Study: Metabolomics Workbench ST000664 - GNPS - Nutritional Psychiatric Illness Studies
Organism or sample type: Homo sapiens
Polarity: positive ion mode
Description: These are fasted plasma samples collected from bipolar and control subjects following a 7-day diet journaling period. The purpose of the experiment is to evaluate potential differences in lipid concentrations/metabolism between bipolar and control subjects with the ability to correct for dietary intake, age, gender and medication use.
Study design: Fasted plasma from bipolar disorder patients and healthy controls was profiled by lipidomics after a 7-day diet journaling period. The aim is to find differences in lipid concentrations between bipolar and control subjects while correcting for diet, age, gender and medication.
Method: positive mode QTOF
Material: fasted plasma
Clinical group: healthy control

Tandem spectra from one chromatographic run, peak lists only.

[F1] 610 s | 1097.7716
1097.7684=100
195.0358=77
903.7312=36
902.7214=8
116.9676=4

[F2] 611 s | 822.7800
549.4796=100
577.5098=98
523.4647=89
548.4744=83
576.5066=75
524.4747=73
525.4785=72
522.4602=68
551.4931=48
550.4918=42
521.4561=26
547.4705=26
605.5407=23
575.5018=20

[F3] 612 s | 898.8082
881.7477=100
576.5054=97
577.5086=92
601.5106=56
599.4945=50
600.5057=43
603.5226=39
625.5078=37
575.5013=37
598.4888=35
602.5205=34
624.5028=28
627.5193=15
605.5332=14

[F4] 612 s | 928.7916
100.1134=100
83.0868=7
672.5027=6
648.5059=6
925.8329=6
911.7739=5
925.7562=5
911.8706=5
550.4851=4
576.5070=4
646.4871=4
602.5212=4

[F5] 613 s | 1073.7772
1073.7690=100
195.0356=98
879.7264=26
116.9680=6

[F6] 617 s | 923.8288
604.5353=100
602.5202=98
906.7584=92
624.5049=74
603.5324=57
601.5165=56
626.5203=53
623.5004=38
576.5044=34
650.5210=30
625.5148=27
575.5002=22
339.2892=18
649.5179=12

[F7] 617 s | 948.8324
601.5178=100
931.7725=89
651.5325=86
649.5184=84
627.5278=24
575.5002=22
675.5288=21
625.5148=18
313.2529=13
603.5329=9
629.5459=9
599.5016=9
339.2881=9
653.5522=8

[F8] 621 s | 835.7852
578.5230=100
562.4914=97
576.5057=77
538.4909=76
536.4742=61
564.5024=53
561.4857=46
537.4882=44
577.5182=44
575.5022=37
535.4686=36
550.4905=22
563.5016=18
590.5222=12

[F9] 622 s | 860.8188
563.5018=100
601.5171=98
561.4860=95
575.5025=47
587.5022=47
603.5333=30
843.7427=27
589.5179=20
573.4874=13
577.5186=8
339.2899=6
263.2374=6
858.0052=6
825.7296=5

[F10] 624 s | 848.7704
549.4827=100
575.4984=87
577.5129=72
603.5295=66
551.4984=52
848.7616=50
831.7397=21
551.0209=9
265.2523=8
846.0510=7
313.2732=6
239.2368=5
577.0740=5
263.2373=4

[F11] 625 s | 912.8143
615.5303=100
894.8575=70
613.5128=68
895.7718=59
599.5035=40
601.5229=25
589.5182=23
603.5344=18
625.5146=17
627.5309=17
608.8527=15
617.5500=15
904.7447=14
609.8652=10

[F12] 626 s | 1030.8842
935.5479=100
879.7426=54
880.7245=51
173.0764=38
1013.8276=23
965.6261=23
957.7089=22
935.5996=22
875.7703=21
174.1327=19
639.4747=18
995.6540=17
931.9131=17
195.0356=16

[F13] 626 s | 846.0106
546.5645=100
547.4650=74
828.7927=71
828.8230=67
548.5695=66
547.4873=61
828.8757=58
828.7380=58
548.4572=58
546.5409=54
252.2699=48
548.5920=47
549.4684=41
549.5005=37

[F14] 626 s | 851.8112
577.5090=100
578.5126=99
552.4985=71
551.4933=67
576.5043=53
553.5082=44
550.4901=37
554.5110=33
579.5236=31
580.5264=26
605.5378=17
606.5389=16
575.5007=11
549.4871=9

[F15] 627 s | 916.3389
611.8769=100
612.8837=96
916.3348=95
613.8904=52
610.8723=16
614.8944=7

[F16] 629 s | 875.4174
601.5161=100
575.5007=94
577.5159=87
602.5203=76
576.5043=72
578.5193=67
858.7616=31
604.5358=20
603.5352=17
857.7596=8
263.2380=8
840.7520=6
265.2539=5
872.9785=5

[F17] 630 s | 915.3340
915.3303=100
611.8784=87
610.8721=85
612.8846=62
613.8909=27
609.8655=11
614.8951=4

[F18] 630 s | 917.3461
612.8829=100
613.8896=73
917.3405=72
611.8793=23
614.8962=14
610.8970=4

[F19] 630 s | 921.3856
615.8982=100
616.9008=90
614.8956=62
613.8890=22
612.8779=7

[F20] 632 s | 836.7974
563.5020=100
537.4868=96
577.5176=79
551.5027=16
549.4863=15
565.5168=10
591.5328=9

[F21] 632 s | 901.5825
602.5184=100
601.5150=94
604.5342=82
603.5317=75
884.7742=68
600.5065=36
599.5022=23
628.5366=21
578.5213=16
866.7662=13
627.5341=11
577.5185=11
898.9097=8
606.5502=8

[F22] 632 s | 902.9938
603.5233=100
602.5196=89
605.5385=71
604.5358=70
601.5146=54
885.7778=53
600.5054=20
629.5415=12
628.5370=9
867.7693=9
578.5211=8
579.5225=8
899.9038=7
577.5137=6

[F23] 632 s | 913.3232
913.3171=100
609.8666=34
610.8710=30
608.8600=30
611.8759=20
612.8853=12
894.8538=9
895.8611=5
613.8931=4
591.5289=3
607.8479=3
614.6268=2
603.5265=2
602.5170=2

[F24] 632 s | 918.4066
613.8884=100
614.8967=24
612.8838=23

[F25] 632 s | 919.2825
614.8928=100
613.8891=63
615.8972=9
612.8831=7

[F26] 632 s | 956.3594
956.3563=100
614.8911=15
613.8841=8
100.1129=8
59.0630=6
939.8060=4
921.8909=3
938.8557=2
673.5150=1
699.5302=1

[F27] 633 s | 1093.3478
1093.3398=100
195.0356=66
997.8036=16
237.0832=7
1028.8180=6
1058.9220=5
1027.8218=5
1027.8684=5
757.5562=4
1028.8644=4
998.7740=3

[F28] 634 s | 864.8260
565.5105=100
564.5060=85
591.5262=49
605.5405=46
590.5208=37
604.5369=36
563.5021=34
577.5105=32
579.5238=29
578.5175=27
567.5250=18
566.5176=18
576.5049=17
589.5193=12

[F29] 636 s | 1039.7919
881.7559=100
195.0352=49
986.7510=19
877.8480=8
877.7938=7
957.7748=6
981.7975=4
850.7867=4

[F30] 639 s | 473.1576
237.0827=100
195.0360=76
116.9674=14
279.0901=12
473.1573=12

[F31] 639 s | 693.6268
371.3589=100
370.3556=92
693.6240=44
372.3614=41
369.3499=29

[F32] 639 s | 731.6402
731.6479=100
59.0620=45
184.0710=4
729.7521=3
89.0687=3
714.7458=2
133.0876=2

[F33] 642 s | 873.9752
576.5042=100
574.5913=76
575.4993=64
600.5093=59
856.7357=55
599.5007=36
369.3494=28
601.5193=23
574.4928=23
602.5244=22
573.4828=20
577.5118=19
856.8587=10
578.5212=9

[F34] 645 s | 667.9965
370.3556=100
369.3520=71
371.3587=5
161.1326=4

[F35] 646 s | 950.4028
950.4079=100
645.9474=47
613.8903=23
644.9413=5
643.9008=3
646.9420=2
646.9759=2
612.8695=2

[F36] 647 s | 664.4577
369.3485=100
664.4525=34
647.5295=13
440.1927=10
195.0336=6
608.3751=5
552.3242=5
496.2817=5

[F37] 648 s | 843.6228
195.0359=100
843.6141=18
116.9675=5

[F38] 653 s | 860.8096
563.5363=100
587.5381=80
561.5200=54
843.7787=38
575.4993=22
601.5128=21
589.5519=20
565.5532=13
603.5261=9
577.5148=5

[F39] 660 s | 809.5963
749.5707=100
809.5891=64
369.3505=39
321.2107=11
381.2314=11
750.5690=6
184.0726=5

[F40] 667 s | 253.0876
195.0366=100
116.9682=70
59.0632=42
253.0897=12
134.9785=7

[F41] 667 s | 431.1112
237.0831=100
195.0357=74
116.9685=17
431.1092=10

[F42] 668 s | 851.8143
578.5241=100
552.5112=48
577.5130=34
551.5089=25
577.5345=20
816.6620=10
834.7880=9
550.4980=9
580.5712=8
592.5673=7
551.5516=5
591.5686=4
800.6238=4

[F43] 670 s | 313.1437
149.0219=100
91.0545=83
313.1429=28
205.0823=11
269.0358=9
239.0740=8
284.0847=7
121.0300=6
295.2251=6
295.1554=5
256.0952=5
255.0957=5
253.0172=5
217.0135=4

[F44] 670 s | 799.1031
411.0446=100
217.0173=57
605.0709=26
799.1038=15

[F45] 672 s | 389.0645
195.0360=100
116.9684=30
371.0532=21
389.0652=6
134.9783=5

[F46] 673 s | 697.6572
697.6508=100
59.0623=41
582.5413=35
398.3844=29
397.3842=23
579.5624=11
329.2453=7
580.5229=7
310.2768=5
580.5515=4
503.4336=3
662.6123=3
644.3680=3
147.1123=2

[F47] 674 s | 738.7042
100.1123=100
721.5871=56
370.3593=55
580.5308=52
369.3560=44
703.5217=31
439.3557=25
720.7094=24
703.5910=24
465.3559=22
493.4185=21
439.3924=21
521.4481=17
580.5643=17

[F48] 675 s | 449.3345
59.0629=100
195.0338=49
196.0397=16
116.9699=15
197.0389=13
387.0803=12
255.0926=11
361.0287=11
254.0908=8
368.3430=8
391.0692=7
239.0040=7
344.9572=6
388.9787=6

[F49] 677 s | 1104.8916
1104.8870=100
369.3506=23
1087.8639=12
719.5208=7
197.0803=3
578.5157=2
701.5094=2
577.5162=1
579.5283=1
914.8247=1

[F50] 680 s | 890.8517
591.5671=100
593.5845=95
617.5830=69
603.5294=41
619.5958=39
645.6091=27
605.5472=17
589.5504=17
808.5818=17
873.8439=16
575.4990=14
589.5180=11
887.9611=8
873.8104=7

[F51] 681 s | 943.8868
646.6193=100
644.6072=61
645.6191=48
926.8477=40
670.6096=32
643.6047=14
643.5823=11
59.0628=10
672.6199=9
648.6382=8
669.6005=8
940.8442=7
602.5029=7
671.6539=7

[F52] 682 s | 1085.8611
1085.8557=100
195.0357=70
1069.0144=12
786.7672=6
116.9675=4

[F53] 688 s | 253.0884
195.0360=100
116.9680=80
59.0630=44
253.0892=12
134.9777=6

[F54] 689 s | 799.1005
411.0458=100
217.0175=54
605.0733=31
799.1049=16
587.0693=5

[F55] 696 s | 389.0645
195.0357=100
116.9679=29
371.0531=20
389.0641=7
134.9780=5

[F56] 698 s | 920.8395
623.5696=100
920.8420=85
369.3486=12
647.5716=7

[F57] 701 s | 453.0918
259.0630=100
217.0170=25
453.0941=22

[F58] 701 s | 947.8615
947.8640=100
650.5928=66
649.5914=23
648.5792=20
647.5756=12
648.6176=5
370.3557=5
369.3461=3

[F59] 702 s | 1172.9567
1172.9500=100
369.3521=23
1155.9299=11
787.5853=7
197.0795=4
1155.9941=1
243.2092=1
769.5913=1

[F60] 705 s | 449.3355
59.0624=100
195.0336=37
197.0398=11
232.9865=11
387.0891=10
254.0880=10
386.3495=10
389.0940=9
320.9960=9
254.9941=9
344.9950=9
196.0394=9
365.1041=8
361.0345=8
